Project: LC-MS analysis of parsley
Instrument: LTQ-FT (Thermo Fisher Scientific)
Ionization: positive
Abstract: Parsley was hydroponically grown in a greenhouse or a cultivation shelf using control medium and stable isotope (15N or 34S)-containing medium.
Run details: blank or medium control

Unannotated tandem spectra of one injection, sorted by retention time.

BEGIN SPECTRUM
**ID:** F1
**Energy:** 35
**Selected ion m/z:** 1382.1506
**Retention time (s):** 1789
moz:1336.7797, i:100
END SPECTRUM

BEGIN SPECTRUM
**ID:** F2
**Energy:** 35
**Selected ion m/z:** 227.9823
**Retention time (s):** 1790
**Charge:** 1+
moz:211.0236, i:3
moz:210.0157, i:8
moz:209.2519, i:1
moz:186.9751, i:100
END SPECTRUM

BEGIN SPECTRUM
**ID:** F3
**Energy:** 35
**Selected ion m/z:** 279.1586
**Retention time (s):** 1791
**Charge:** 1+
moz:263.2253, i:2
moz:261.1373, i:8
moz:251.1280, i:3
moz:243.0910, i:2
moz:237.8604, i:7
moz:236.8401, i:2
moz:235.2352, i:2
moz:204.9081, i:100
moz:166.9445, i:11
moz:149.0124, i:33
END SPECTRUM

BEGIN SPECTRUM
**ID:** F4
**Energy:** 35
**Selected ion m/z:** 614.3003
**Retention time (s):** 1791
moz:612.2002, i:9
moz:596.1310, i:100
moz:590.2711, i:24
moz:579.4111, i:8
moz:577.1770, i:9
moz:573.6131, i:7
moz:572.8301, i:13
moz:568.1241, i:11
moz:556.5524, i:15
moz:544.1169, i:19
moz:484.7695, i:13
moz:438.0797, i:18
moz:394.1221, i:8
moz:379.3727, i:7
END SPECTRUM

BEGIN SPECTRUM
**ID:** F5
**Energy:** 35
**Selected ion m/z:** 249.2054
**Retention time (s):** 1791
moz:231.0520, i:17
moz:221.1245, i:8
moz:209.0295, i:3
moz:207.9879, i:6
moz:203.1342, i:4
moz:193.1830, i:4
moz:176.0052, i:2
moz:175.1091, i:8
moz:173.0167, i:100
moz:161.1681, i:2
moz:132.9807, i:3
moz:116.9725, i:12
moz:114.9841, i:28
moz:100.9581, i:4
END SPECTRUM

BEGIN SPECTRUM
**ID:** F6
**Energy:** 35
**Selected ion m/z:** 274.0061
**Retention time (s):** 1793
moz:260.1122, i:14
moz:256.0013, i:85
moz:255.2153, i:100
moz:250.7733, i:36
moz:232.8445, i:88
moz:227.8510, i:34
moz:217.2269, i:10
moz:215.1315, i:20
moz:201.0868, i:35
moz:195.1982, i:9
moz:176.1561, i:9
moz:173.1527, i:10
moz:172.1012, i:17
moz:157.1228, i:11
END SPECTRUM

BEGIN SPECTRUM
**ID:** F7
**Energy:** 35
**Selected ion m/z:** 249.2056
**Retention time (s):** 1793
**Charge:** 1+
moz:231.1260, i:17
moz:220.9488, i:3
moz:208.9717, i:3
moz:208.0348, i:8
moz:205.1143, i:3
moz:203.0015, i:4
moz:193.1547, i:5
moz:189.2246, i:2
moz:174.8647, i:9
moz:173.0255, i:100
moz:133.0354, i:4
moz:116.8528, i:8
moz:114.8396, i:22
moz:100.9100, i:5
END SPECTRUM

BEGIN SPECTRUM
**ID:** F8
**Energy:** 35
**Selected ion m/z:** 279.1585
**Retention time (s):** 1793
moz:261.0170, i:9
moz:237.9767, i:9
moz:235.1095, i:2
moz:218.9368, i:1
moz:204.8869, i:100
moz:166.9769, i:11
moz:149.0164, i:27
END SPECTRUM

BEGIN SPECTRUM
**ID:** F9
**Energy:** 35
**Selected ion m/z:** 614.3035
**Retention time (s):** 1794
moz:605.9186, i:37
moz:599.2193, i:87
moz:596.8109, i:68
moz:596.1468, i:100
moz:570.6354, i:22
moz:568.7502, i:68
moz:556.9586, i:28
moz:546.0492, i:30
moz:543.7423, i:22
moz:541.1273, i:33
moz:523.0378, i:25
moz:477.7628, i:48
moz:285.3005, i:31
moz:215.2016, i:31
END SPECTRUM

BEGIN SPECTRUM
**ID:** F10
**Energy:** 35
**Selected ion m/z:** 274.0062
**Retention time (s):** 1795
moz:267.7835, i:11
moz:262.0753, i:17
moz:256.9135, i:40
moz:255.9718, i:100
moz:255.0797, i:35
moz:250.9081, i:61
moz:233.0863, i:96
moz:231.1294, i:10
moz:201.0847, i:10
moz:199.1629, i:18
moz:175.0842, i:13
moz:149.1302, i:12
moz:146.1609, i:13
moz:141.0944, i:14
END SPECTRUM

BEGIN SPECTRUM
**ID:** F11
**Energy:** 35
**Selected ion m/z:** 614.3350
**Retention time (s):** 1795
moz:596.0120, i:61
moz:579.6688, i:6
moz:579.0102, i:8
moz:577.8556, i:31
moz:575.8539, i:23
moz:572.9837, i:16
moz:568.8356, i:17
moz:567.8178, i:100
moz:552.8870, i:10
moz:550.1571, i:37
moz:534.9574, i:6
moz:491.3018, i:28
moz:221.0990, i:6
moz:209.0454, i:6
END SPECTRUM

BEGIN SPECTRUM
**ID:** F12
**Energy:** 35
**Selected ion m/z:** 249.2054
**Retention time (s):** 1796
moz:232.0021, i:4
moz:231.0697, i:30
moz:220.9162, i:3
moz:208.8292, i:3
moz:208.1483, i:6
moz:206.9561, i:6
moz:203.1457, i:5
moz:193.1205, i:7
moz:189.1487, i:3
moz:175.1647, i:13
moz:174.1525, i:3
moz:173.1205, i:100
moz:117.0238, i:12
moz:114.8996, i:46
END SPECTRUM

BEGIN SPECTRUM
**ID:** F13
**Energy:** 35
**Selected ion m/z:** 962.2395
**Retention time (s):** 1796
moz:933.2056, i:51
moz:916.5456, i:100
moz:887.0665, i:42
END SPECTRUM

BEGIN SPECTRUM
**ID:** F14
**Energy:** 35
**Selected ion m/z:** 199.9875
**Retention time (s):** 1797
moz:182.0708, i:2
moz:158.8647, i:100
moz:111.0025, i:1
END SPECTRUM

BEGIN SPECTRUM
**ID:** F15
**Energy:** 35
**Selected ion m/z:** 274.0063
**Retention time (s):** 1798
moz:256.0261, i:81
moz:255.1298, i:62
moz:253.2356, i:12
moz:250.8321, i:29
moz:246.0935, i:17
moz:232.9709, i:100
moz:232.1862, i:44
moz:231.1023, i:27
moz:230.0858, i:27
moz:229.1378, i:10
moz:203.2021, i:27
moz:191.1505, i:33
moz:144.8591, i:12
moz:143.1095, i:12
END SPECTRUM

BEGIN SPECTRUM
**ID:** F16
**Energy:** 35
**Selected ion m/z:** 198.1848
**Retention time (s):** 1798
moz:180.0847, i:42
moz:157.0312, i:75
moz:121.0150, i:49
moz:114.0435, i:36
moz:110.9315, i:57
moz:107.0484, i:69
moz:104.9008, i:45
moz:100.0878, i:44
moz:97.0060, i:100
moz:95.0697, i:62
moz:93.0406, i:49
moz:83.0401, i:100
moz:81.0807, i:49
moz:68.9808, i:56
END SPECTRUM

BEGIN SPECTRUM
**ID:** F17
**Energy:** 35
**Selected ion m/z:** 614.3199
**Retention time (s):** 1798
moz:598.9682, i:10
moz:597.7265, i:15
moz:597.1174, i:74
moz:596.0610, i:100
moz:578.1942, i:30
moz:575.9355, i:37
moz:573.4073, i:37
moz:572.3757, i:33
moz:570.0861, i:29
moz:568.2730, i:20
moz:567.6636, i:17
moz:502.9579, i:34
moz:482.0709, i:40
moz:335.3842, i:20
END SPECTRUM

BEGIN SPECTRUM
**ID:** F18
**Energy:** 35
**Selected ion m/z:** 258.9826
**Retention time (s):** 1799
moz:249.1903, i:2
moz:241.0494, i:17
moz:240.1824, i:3
moz:235.9600, i:5
moz:218.0272, i:100
moz:216.1759, i:1
moz:215.0838, i:2
moz:212.9889, i:3
moz:203.0867, i:1
moz:187.1896, i:1
moz:184.9130, i:6
moz:174.9860, i:7
moz:170.1660, i:1
moz:118.9386, i:2
END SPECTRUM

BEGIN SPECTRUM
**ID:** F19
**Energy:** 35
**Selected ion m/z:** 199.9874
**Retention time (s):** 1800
moz:182.0585, i:2
moz:158.8840, i:100
moz:111.1467, i:1
END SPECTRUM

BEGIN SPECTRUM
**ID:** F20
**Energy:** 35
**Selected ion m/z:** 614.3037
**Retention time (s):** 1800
moz:597.5977, i:47
moz:596.5074, i:56
moz:595.7834, i:100
moz:570.9088, i:36
moz:569.1382, i:27
moz:567.7998, i:73
moz:542.1507, i:27
moz:534.5195, i:21
moz:533.4130, i:51
moz:506.0681, i:50
moz:498.9348, i:56
moz:454.2482, i:25
moz:309.2730, i:34
moz:229.1944, i:21
END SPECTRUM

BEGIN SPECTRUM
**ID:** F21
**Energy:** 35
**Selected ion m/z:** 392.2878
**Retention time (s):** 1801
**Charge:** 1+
moz:374.8130, i:10
moz:374.0112, i:45
moz:356.0054, i:9
moz:350.9140, i:25
moz:349.6821, i:10
moz:347.1951, i:28
moz:279.9101, i:35
moz:279.1049, i:14
moz:261.7885, i:24
moz:259.9282, i:18
moz:168.0266, i:18
moz:167.1335, i:10
moz:150.0661, i:100
moz:149.0064, i:95
END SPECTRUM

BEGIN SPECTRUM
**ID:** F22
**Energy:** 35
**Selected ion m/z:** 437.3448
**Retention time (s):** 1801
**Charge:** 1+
moz:421.1027, i:5
moz:420.4505, i:11
moz:418.7104, i:26
moz:413.7122, i:12
moz:412.8174, i:22
moz:408.9977, i:6
moz:403.7654, i:7
moz:402.4322, i:6
moz:400.9779, i:11
moz:396.8460, i:6
moz:395.8381, i:13
moz:392.0879, i:100
moz:391.2159, i:76
moz:381.1304, i:5
END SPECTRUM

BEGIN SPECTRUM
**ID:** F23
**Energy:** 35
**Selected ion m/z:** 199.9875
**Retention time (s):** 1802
moz:181.9893, i:2
moz:158.8776, i:100
moz:111.1002, i:2
END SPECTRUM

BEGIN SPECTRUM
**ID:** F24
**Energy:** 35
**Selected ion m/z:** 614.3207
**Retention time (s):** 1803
moz:605.3245, i:60
moz:599.6273, i:30
moz:596.9831, i:60
moz:596.1635, i:52
moz:595.0888, i:60
moz:591.5292, i:26
moz:578.6591, i:49
moz:577.9097, i:22
moz:572.5961, i:100
moz:554.8801, i:39
moz:528.5885, i:20
moz:509.1710, i:59
moz:501.7300, i:57
moz:452.3812, i:30
END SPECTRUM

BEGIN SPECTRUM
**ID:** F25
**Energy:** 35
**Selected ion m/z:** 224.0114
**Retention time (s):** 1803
moz:208.9437, i:5
moz:208.0804, i:21
moz:207.0915, i:20
moz:206.1708, i:13
moz:205.1059, i:10
moz:204.1505, i:5
moz:200.8566, i:9
moz:196.0585, i:4
moz:195.0669, i:9
moz:182.9073, i:100
moz:178.0854, i:5
moz:163.0774, i:5
moz:153.1421, i:18
moz:152.1796, i:24
END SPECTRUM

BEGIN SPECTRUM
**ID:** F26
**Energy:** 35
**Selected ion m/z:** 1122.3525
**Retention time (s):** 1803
moz:1122.3672, i:30
moz:991.2655, i:8
moz:990.1527, i:100
moz:891.2920, i:6
moz:890.2484, i:31
moz:879.0110, i:6
moz:878.1665, i:29
moz:858.0972, i:8
moz:778.9529, i:4
moz:778.0644, i:15
moz:767.1564, i:3
moz:746.1331, i:3
moz:678.0448, i:4
moz:535.3157, i:3
END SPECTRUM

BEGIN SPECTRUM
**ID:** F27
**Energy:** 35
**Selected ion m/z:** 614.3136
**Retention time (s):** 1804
moz:597.6518, i:31
moz:596.6829, i:85
moz:595.7999, i:74
moz:580.0276, i:27
moz:578.6189, i:26
moz:573.5948, i:100
moz:572.8243, i:100
moz:571.9807, i:41
moz:570.4047, i:83
moz:518.8625, i:33
moz:487.7319, i:29
moz:474.0313, i:48
moz:463.9427, i:38
moz:252.2702, i:59
END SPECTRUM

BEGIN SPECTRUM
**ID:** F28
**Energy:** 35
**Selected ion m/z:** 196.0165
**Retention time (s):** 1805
moz:178.0765, i:17
moz:177.1599, i:6
moz:173.0990, i:4
moz:154.9545, i:68
moz:152.0044, i:5
moz:151.0351, i:4
moz:139.1235, i:16
moz:137.9815, i:100
moz:132.9743, i:3
moz:123.9219, i:3
moz:110.0123, i:3
moz:109.1274, i:1
moz:100.0445, i:1
moz:90.1113, i:1
END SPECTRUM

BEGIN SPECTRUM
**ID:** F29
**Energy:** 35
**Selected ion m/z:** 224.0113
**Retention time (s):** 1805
moz:208.9680, i:6
moz:208.1314, i:22
moz:207.0637, i:35
moz:205.8521, i:12
moz:204.9531, i:13
moz:200.9137, i:16
moz:195.2022, i:8
moz:182.9713, i:100
moz:181.0070, i:4
moz:178.0944, i:4
moz:153.0932, i:34
moz:152.0642, i:18
moz:151.0097, i:5
moz:139.1860, i:5
END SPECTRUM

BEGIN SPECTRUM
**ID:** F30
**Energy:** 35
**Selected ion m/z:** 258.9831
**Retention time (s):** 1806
moz:241.2283, i:9
moz:231.1018, i:2
moz:217.9933, i:100
moz:217.0758, i:8
moz:213.0131, i:1
moz:203.0535, i:1
moz:201.2236, i:2
moz:189.2105, i:1
END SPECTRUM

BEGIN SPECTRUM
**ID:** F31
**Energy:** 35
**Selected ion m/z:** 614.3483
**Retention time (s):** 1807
moz:604.4319, i:13
moz:596.9414, i:27
moz:595.9986, i:100
moz:591.3962, i:33
moz:584.5276, i:11
moz:578.0149, i:22
moz:572.4847, i:27
moz:569.7943, i:17
moz:555.9819, i:26
moz:539.3163, i:13
moz:486.9703, i:36
moz:484.1821, i:21
moz:477.2099, i:25
moz:415.7221, i:14
END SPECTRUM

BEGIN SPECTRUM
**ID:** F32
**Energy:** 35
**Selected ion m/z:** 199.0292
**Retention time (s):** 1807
moz:157.8795, i:100
moz:128.0757, i:10
moz:125.0378, i:9
moz:121.0321, i:19
moz:114.0653, i:9
moz:110.9470, i:27
moz:107.0649, i:15
moz:99.9765, i:11
moz:97.0053, i:27
moz:95.0557, i:16
moz:93.0440, i:17
moz:82.9952, i:29
moz:80.9538, i:18
moz:69.0655, i:16
END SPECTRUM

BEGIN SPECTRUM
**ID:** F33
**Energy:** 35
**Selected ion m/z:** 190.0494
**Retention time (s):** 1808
moz:174.8256, i:5
moz:171.8984, i:53
moz:169.1018, i:1
moz:161.2026, i:2
moz:151.1439, i:3
moz:148.9825, i:100
moz:147.8674, i:6
moz:144.0089, i:2
moz:118.0290, i:2
END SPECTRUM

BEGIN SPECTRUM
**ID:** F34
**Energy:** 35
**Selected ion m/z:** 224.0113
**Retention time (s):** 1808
moz:209.1298, i:3
moz:208.1298, i:18
moz:207.1013, i:19
moz:206.2015, i:6
moz:200.9713, i:10
moz:195.0046, i:9
moz:182.8921, i:100
moz:181.0234, i:3
moz:180.1061, i:4
moz:179.0344, i:3
moz:167.1787, i:3
moz:153.0070, i:16
moz:152.1285, i:15
moz:149.1638, i:5
END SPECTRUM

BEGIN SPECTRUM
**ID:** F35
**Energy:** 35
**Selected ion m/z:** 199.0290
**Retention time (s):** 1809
moz:181.1331, i:13
moz:157.9069, i:100
moz:121.0133, i:20
moz:114.1165, i:13
moz:111.0636, i:21
moz:107.0200, i:20
moz:100.1139, i:14
moz:96.9027, i:30
moz:95.0088, i:15
moz:92.9761, i:11
moz:86.0662, i:11
moz:82.9939, i:31
moz:81.0081, i:20
moz:68.9576, i:15
END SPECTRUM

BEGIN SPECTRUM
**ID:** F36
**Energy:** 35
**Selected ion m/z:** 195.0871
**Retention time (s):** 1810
moz:177.0295, i:8
moz:166.9388, i:3
moz:163.0688, i:2
moz:153.9664, i:3
moz:153.1492, i:1
moz:150.9629, i:5
moz:149.1677, i:2
moz:137.9811, i:100
moz:135.1375, i:1
moz:133.0018, i:6
moz:124.0247, i:2
moz:109.9720, i:4
moz:89.0426, i:4
END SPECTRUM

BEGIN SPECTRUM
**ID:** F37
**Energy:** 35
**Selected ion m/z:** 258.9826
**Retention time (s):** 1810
moz:241.2200, i:14
moz:240.2314, i:6
moz:235.8458, i:5
moz:231.1663, i:4
moz:218.0589, i:100
moz:213.2250, i:2
moz:203.2449, i:3
moz:185.0258, i:4
moz:175.2277, i:2
moz:173.8588, i:3
moz:173.1026, i:2
moz:134.9876, i:1
moz:128.9992, i:1
moz:117.9656, i:1
END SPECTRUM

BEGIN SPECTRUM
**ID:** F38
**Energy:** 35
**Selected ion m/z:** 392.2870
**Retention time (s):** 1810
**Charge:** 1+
moz:383.3029, i:6
moz:380.6516, i:11
moz:374.3430, i:18
moz:370.1417, i:5
moz:362.1391, i:5
moz:351.0078, i:11
moz:336.0718, i:6
moz:280.1492, i:5
moz:279.2733, i:13
moz:261.8673, i:11
moz:256.8960, i:8
moz:167.0651, i:37
moz:150.0247, i:20
moz:149.0232, i:100
END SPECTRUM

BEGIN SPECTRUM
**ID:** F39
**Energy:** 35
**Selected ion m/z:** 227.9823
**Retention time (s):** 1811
moz:210.0194, i:7
moz:200.1684, i:2
moz:186.9781, i:100
END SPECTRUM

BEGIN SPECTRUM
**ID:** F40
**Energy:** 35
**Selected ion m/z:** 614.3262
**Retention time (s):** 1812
moz:607.2260, i:100
moz:597.0740, i:16
moz:595.9229, i:26
moz:595.2026, i:16
moz:586.3864, i:30
moz:575.5096, i:19
moz:569.7170, i:24
moz:568.4791, i:19
moz:567.7720, i:59
moz:499.8463, i:20
moz:464.2690, i:30
moz:462.3976, i:20
moz:433.8828, i:25
moz:375.2114, i:29
END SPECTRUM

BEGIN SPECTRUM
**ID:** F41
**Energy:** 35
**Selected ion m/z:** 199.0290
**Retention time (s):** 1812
moz:181.1147, i:12
moz:157.9263, i:100
moz:135.1212, i:8
moz:121.0693, i:15
moz:114.0922, i:9
moz:111.0394, i:22
moz:107.0556, i:14
moz:100.0478, i:10
moz:97.0656, i:29
moz:95.0280, i:15
moz:93.0504, i:14
moz:82.9707, i:28
moz:81.0565, i:18
moz:68.9750, i:15
END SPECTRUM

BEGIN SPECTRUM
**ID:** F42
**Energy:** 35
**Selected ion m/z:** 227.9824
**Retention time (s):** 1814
moz:211.0916, i:1
moz:209.8568, i:2
moz:187.0013, i:100
END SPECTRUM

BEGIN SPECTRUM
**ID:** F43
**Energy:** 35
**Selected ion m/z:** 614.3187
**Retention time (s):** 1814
moz:596.6481, i:100
moz:594.4933, i:15
moz:590.6205, i:10
moz:578.4607, i:13
moz:572.8115, i:7
moz:571.6989, i:21
moz:571.0718, i:19
moz:568.8280, i:6
moz:567.6375, i:11
moz:542.1573, i:10
moz:540.6819, i:30
moz:501.3441, i:17
moz:498.3629, i:21
moz:461.8666, i:7
END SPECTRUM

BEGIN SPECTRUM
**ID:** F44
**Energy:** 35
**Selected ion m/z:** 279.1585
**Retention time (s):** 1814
moz:261.0447, i:7
moz:251.0637, i:1
moz:233.1173, i:1
moz:204.8249, i:100
moz:166.9451, i:7
moz:149.0250, i:27
END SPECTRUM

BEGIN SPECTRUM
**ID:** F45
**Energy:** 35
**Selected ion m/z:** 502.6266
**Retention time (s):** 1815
moz:494.4044, i:14
moz:491.4725, i:17
moz:485.2979, i:100
moz:484.1042, i:52
moz:468.9362, i:30
moz:466.4785, i:24
moz:461.0804, i:34
moz:457.1064, i:21
moz:456.3372, i:98
moz:428.2887, i:16
moz:414.2998, i:20
moz:368.9457, i:11
moz:355.0456, i:12
moz:281.2530, i:15
END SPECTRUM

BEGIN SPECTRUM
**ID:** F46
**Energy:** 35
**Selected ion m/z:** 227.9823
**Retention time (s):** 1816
moz:211.0895, i:1
moz:210.1613, i:3
moz:209.1936, i:3
moz:186.9519, i:100
END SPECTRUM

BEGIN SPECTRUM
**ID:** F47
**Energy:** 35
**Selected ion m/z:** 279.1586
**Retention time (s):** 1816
moz:261.0170, i:8
moz:238.0407, i:6
moz:237.2105, i:3
moz:232.9739, i:1
moz:204.8647, i:100
moz:204.2249, i:9
moz:201.1548, i:2
moz:166.9910, i:11
moz:149.0391, i:27
END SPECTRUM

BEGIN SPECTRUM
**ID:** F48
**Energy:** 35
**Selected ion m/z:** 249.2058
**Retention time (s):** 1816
moz:231.0905, i:18
moz:221.1446, i:7
moz:208.0127, i:10
moz:206.9941, i:7
moz:204.9504, i:4
moz:203.1190, i:4
moz:193.1743, i:10
moz:190.8015, i:5
moz:189.0571, i:4
moz:175.0408, i:10
moz:173.1611, i:100
moz:117.0442, i:22
moz:114.9004, i:58
moz:100.9748, i:9
END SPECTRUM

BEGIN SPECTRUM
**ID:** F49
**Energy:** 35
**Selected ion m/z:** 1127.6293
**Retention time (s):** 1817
moz:1107.0214, i:48
moz:1012.6018, i:73
moz:985.5636, i:100
END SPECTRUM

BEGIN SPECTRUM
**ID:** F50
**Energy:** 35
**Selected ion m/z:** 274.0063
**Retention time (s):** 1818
moz:264.7829, i:26
moz:256.1946, i:100
moz:255.2629, i:53
moz:250.8665, i:87
moz:233.0695, i:67
moz:231.1043, i:48
moz:228.1486, i:26
moz:189.0839, i:17
moz:175.0849, i:16
moz:163.0325, i:17
moz:159.0054, i:14
moz:149.1588, i:27
moz:145.0942, i:15
moz:109.0834, i:18
END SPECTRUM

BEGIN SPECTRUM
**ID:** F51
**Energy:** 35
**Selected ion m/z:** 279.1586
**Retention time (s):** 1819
moz:261.0034, i:7
moz:243.0500, i:2
moz:237.9833, i:5
moz:237.2039, i:1
moz:235.1140, i:1
moz:232.9833, i:1
moz:222.9290, i:1
moz:204.8893, i:100
moz:166.9956, i:10
moz:149.0099, i:29
END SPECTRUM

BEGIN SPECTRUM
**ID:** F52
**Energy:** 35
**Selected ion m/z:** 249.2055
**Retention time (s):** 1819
moz:221.1801, i:7
moz:208.0611, i:5
moz:207.1188, i:4
moz:205.1472, i:3
moz:203.1467, i:8
moz:193.1148, i:5
moz:179.0108, i:2
moz:175.0761, i:7
moz:172.9801, i:100
moz:153.0968, i:2
moz:116.9605, i:14
moz:115.0600, i:24
moz:100.8601, i:7
moz:97.0087, i:2
END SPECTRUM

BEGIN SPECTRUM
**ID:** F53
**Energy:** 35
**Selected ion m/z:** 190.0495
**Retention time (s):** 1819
moz:181.0245, i:4
moz:177.8134, i:1
moz:177.1026, i:1
moz:174.8959, i:1
moz:173.0684, i:3
moz:171.9895, i:46
moz:166.8584, i:4
moz:164.1107, i:1
moz:162.0015, i:1
moz:160.1738, i:4
moz:148.9888, i:100
moz:144.9901, i:4
moz:144.0240, i:3
moz:137.8526, i:2
END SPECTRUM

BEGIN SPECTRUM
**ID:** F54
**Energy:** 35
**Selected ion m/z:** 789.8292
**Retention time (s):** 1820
moz:773.9282, i:44
moz:772.9263, i:54
moz:771.0761, i:19
moz:757.9172, i:82
moz:710.5798, i:28
moz:681.1594, i:36
moz:664.0101, i:50
moz:609.7549, i:100
moz:579.3389, i:20
moz:516.5288, i:52
END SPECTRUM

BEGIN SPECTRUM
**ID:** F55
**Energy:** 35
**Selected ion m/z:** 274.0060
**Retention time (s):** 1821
moz:264.7343, i:16
moz:258.8117, i:28
moz:256.1780, i:67
moz:255.2596, i:100
moz:247.2543, i:18
moz:243.1133, i:20
moz:234.8721, i:27
moz:233.0404, i:100
moz:229.2638, i:10
moz:228.1115, i:17
moz:227.2286, i:24
moz:217.2295, i:21
moz:203.0818, i:24
moz:163.0397, i:25
END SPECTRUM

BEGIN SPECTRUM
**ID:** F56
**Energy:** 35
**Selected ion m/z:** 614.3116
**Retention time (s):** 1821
moz:600.3726, i:40
moz:596.2979, i:100
moz:583.9712, i:30
moz:572.9285, i:27
moz:571.7454, i:28
moz:568.8339, i:21
moz:568.0277, i:27
moz:544.3074, i:48
moz:533.1420, i:21
moz:287.9842, i:21
moz:280.9302, i:14
moz:273.0536, i:14
moz:272.1935, i:15
moz:247.2910, i:21
END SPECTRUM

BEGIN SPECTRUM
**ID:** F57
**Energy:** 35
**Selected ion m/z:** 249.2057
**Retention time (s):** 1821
moz:231.0752, i:15
moz:226.7799, i:1
moz:221.1183, i:3
moz:208.8106, i:3
moz:207.9861, i:4
moz:205.0002, i:1
moz:203.0605, i:6
moz:192.8725, i:5
moz:174.9026, i:9
moz:173.0566, i:100
moz:159.0339, i:2
moz:117.0172, i:8
moz:115.0468, i:19
moz:100.9628, i:4
END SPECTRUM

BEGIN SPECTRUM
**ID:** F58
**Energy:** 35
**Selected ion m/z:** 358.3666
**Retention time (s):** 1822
moz:340.3468, i:100
moz:338.4212, i:2
moz:323.2385, i:1
moz:317.9001, i:2
moz:317.0330, i:5
moz:314.3772, i:6
moz:313.0623, i:1
moz:312.2852, i:5
moz:300.0789, i:1
moz:106.0016, i:4
END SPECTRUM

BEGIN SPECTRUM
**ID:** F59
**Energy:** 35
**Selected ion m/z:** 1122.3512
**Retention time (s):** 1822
moz:991.1525, i:20
moz:990.1978, i:100
moz:970.1439, i:8
moz:891.2809, i:4
moz:890.1313, i:29
moz:879.0531, i:12
moz:878.1508, i:31
moz:789.9935, i:6
moz:779.3177, i:9
moz:778.1075, i:11
moz:766.1371, i:9
moz:678.3004, i:5
moz:666.1950, i:5
moz:530.1864, i:3
END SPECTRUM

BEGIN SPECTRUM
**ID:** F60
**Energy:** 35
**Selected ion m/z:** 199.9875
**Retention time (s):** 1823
moz:182.0676, i:2
moz:158.8640, i:100
moz:111.0746, i:2
END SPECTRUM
